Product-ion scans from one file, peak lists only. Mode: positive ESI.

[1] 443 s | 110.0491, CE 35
++++ >50% at m/z 109.0462.

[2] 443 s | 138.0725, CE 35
++ 4-15% at m/z 98.9853, 136.0770.
+++ 15-50% at m/z 113.9649.
++++ >50% at m/z 56.9657, 136.1129.

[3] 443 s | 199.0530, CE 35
++ 4-15% at m/z 90.9773, 103.0557, 106.9934, 128.9524, 134.0741, 149.0615, 158.0050, 171.0042, 176.0153, 185.0344.
+++ 15-50% at m/z 74.0971, 100.0772, 125.0025, 164.0834, 169.0051, 186.0256.
++++ >50% at m/z 184.0286, 199.0518.

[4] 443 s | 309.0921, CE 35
++++ >50% at m/z 109.0452, 307.0952.

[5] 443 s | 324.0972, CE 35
+ <4% at m/z 110.0483, 134.0727, 169.0053.
++ 4-15% at m/z 164.0832, 185.0320, 186.0256, 200.0555, 201.0490.
+++ 15-50% at m/z 109.0452, 184.0286.
++++ >50% at m/z 199.0521.

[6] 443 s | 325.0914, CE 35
+ <4% at m/z 110.0497, 134.0743, 169.0075, 184.0050, 202.0550.
++ 4-15% at m/z 164.0832, 185.0349, 199.0267, 200.0554.
+++ 15-50% at m/z 109.0452, 186.0256, 201.0489.
++++ >50% at m/z 184.0286, 199.0520.

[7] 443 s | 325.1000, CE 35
+ <4% at m/z 110.0497, 134.0743, 169.0075, 184.0050, 202.0550.
++ 4-15% at m/z 164.0832, 185.0349, 199.0267, 200.0554.
+++ 15-50% at m/z 109.0452, 186.0256, 201.0489.
++++ >50% at m/z 184.0286, 199.0520.

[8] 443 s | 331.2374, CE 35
+ <4% at m/z 90.9781.
++ 4-15% at m/z 98.9846, 127.1313.
++++ >50% at m/z 126.1279.

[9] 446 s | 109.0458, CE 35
+++ 15-50% at m/z 69.0458.
++++ >50% at m/z 109.0452.

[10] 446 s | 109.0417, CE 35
+ <4% at m/z 69.0458.
++++ >50% at m/z 109.0452.

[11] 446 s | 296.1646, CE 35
++ 4-15% at m/z 93.0711, 176.9407.
+++ 15-50% at m/z 84.9605, 91.0557, 158.9298, 204.9366, 250.9387, 296.1681.
++++ >50% at m/z 121.0651, 232.9279.

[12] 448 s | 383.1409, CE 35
+ <4% at m/z 206.1009, 276.1345, 278.1825, 359.1277, 381.1468, 383.1399.
++ 4-15% at m/z 123.0259, 276.1479, 358.1239, 360.1228.
+++ 15-50% at m/z 277.1791.
++++ >50% at m/z 276.1759.

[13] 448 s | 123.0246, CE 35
++ 4-15% at m/z 70.0137, 83.0616.
+++ 15-50% at m/z 56.9661, 123.0253.
++++ >50% at m/z 79.0188, 88.0239.

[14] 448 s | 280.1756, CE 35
+ <4% at m/z 124.0291, 278.1490.
++ 4-15% at m/z 70.0665, 72.0816, 84.0823, 110.0485, 123.0258, 125.0399, 137.0398, 155.1648, 207.1191, 278.1638.
+++ 15-50% at m/z 154.1590.
++++ >50% at m/z 109.0452, 278.1914.

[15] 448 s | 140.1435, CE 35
++ 4-15% at m/z 95.0870, 100.0257.
+++ 15-50% at m/z 59.0618.
++++ >50% at m/z 56.9657.

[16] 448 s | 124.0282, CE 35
++++ >50% at m/z 79.0185, 88.0245, 122.0967.

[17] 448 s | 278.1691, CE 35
+ <4% at m/z 84.0815, 123.0605, 155.1627, 208.1210.
++ 4-15% at m/z 70.0659, 72.0816, 110.0486, 125.0398, 137.0398, 207.1197.
+++ 15-50% at m/z 123.0242, 154.1590.
++++ >50% at m/z 109.0452.

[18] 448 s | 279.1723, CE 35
+ <4% at m/z 123.0608, 124.0278, 208.1215.
++ 4-15% at m/z 70.0659, 72.0816, 84.0814, 110.0484, 125.0400, 137.0398, 155.1625, 207.1191.
+++ 15-50% at m/z 123.0243, 154.1591.
++++ >50% at m/z 109.0452.

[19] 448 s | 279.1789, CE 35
+ <4% at m/z 123.0608, 124.0278, 208.1215.
++ 4-15% at m/z 70.0659, 72.0816, 84.0814, 110.0484, 125.0400, 137.0398, 155.1625, 207.1191.
+++ 15-50% at m/z 123.0243, 154.1591.
++++ >50% at m/z 109.0452.

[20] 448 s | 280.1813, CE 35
+ <4% at m/z 124.0291, 278.1490.
++ 4-15% at m/z 70.0665, 72.0816, 84.0823, 110.0485, 123.0258, 125.0399, 137.0398, 155.1648, 207.1191, 278.1638.
+++ 15-50% at m/z 154.1590.
++++ >50% at m/z 109.0452, 278.1914.

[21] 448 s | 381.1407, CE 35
+ <4% at m/z 123.0260, 206.0977, 248.1811, 276.1342, 359.1274.
++ 4-15% at m/z 276.1479, 358.1238, 360.1219, 381.1400.
+++ 15-50% at m/z 277.1791.
++++ >50% at m/z 276.1758.

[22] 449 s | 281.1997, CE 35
+ <4% at m/z 71.0692, 72.0815, 125.0397, 126.0433, 137.0397, 138.0432, 281.2007.
++ 4-15% at m/z 70.0659, 123.0243, 124.0276, 154.1589, 155.1625, 208.1229.
+++ 15-50% at m/z 109.0452, 110.0485.
++++ >50% at m/z 279.1946.

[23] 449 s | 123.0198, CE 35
++ 4-15% at m/z 70.0137, 83.0616.
+++ 15-50% at m/z 56.9661.
++++ >50% at m/z 79.0188, 88.0239.

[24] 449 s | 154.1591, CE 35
+ <4% at m/z 107.0021.
++ 4-15% at m/z 84.0820, 114.0927, 130.0181.
+++ 15-50% at m/z 111.0920.
++++ >50% at m/z 154.1589, 154.1614.

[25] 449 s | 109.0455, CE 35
++ 4-15% at m/z 69.0462, 92.1172.
++++ >50% at m/z 109.0452.

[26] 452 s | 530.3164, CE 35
++ 4-15% at m/z 83.0867, 87.0453, 89.0611, 133.0873, 156.1116.
+++ 15-50% at m/z 99.0454, 103.0397.
++++ >50% at m/z 155.1067.

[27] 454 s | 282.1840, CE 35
+++ 15-50% at m/z 84.9611, 234.9644.
++++ >50% at m/z 91.0548, 282.1855.

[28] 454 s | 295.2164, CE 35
++ 4-15% at m/z 90.9778, 158.9290.
+++ 15-50% at m/z 59.0615, 60.0569, 60.0820, 84.9609, 134.0966, 204.9355.
++++ >50% at m/z 91.0549, 194.0971, 232.9279, 237.1060, 250.9387, 295.2167.

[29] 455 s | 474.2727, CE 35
+ <4% at m/z 193.0860, 220.0756, 238.1801.
++ 4-15% at m/z 192.0808, 195.0999, 221.1537.
+++ 15-50% at m/z 238.1055.
++++ >50% at m/z 194.0965, 237.1022.

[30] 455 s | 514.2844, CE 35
++ 4-15% at m/z 123.0260, 154.1614, 275.0629, 276.0621, 277.0569, 278.1635.
+++ 15-50% at m/z 109.0453, 279.1950.
++++ >50% at m/z 278.1914.
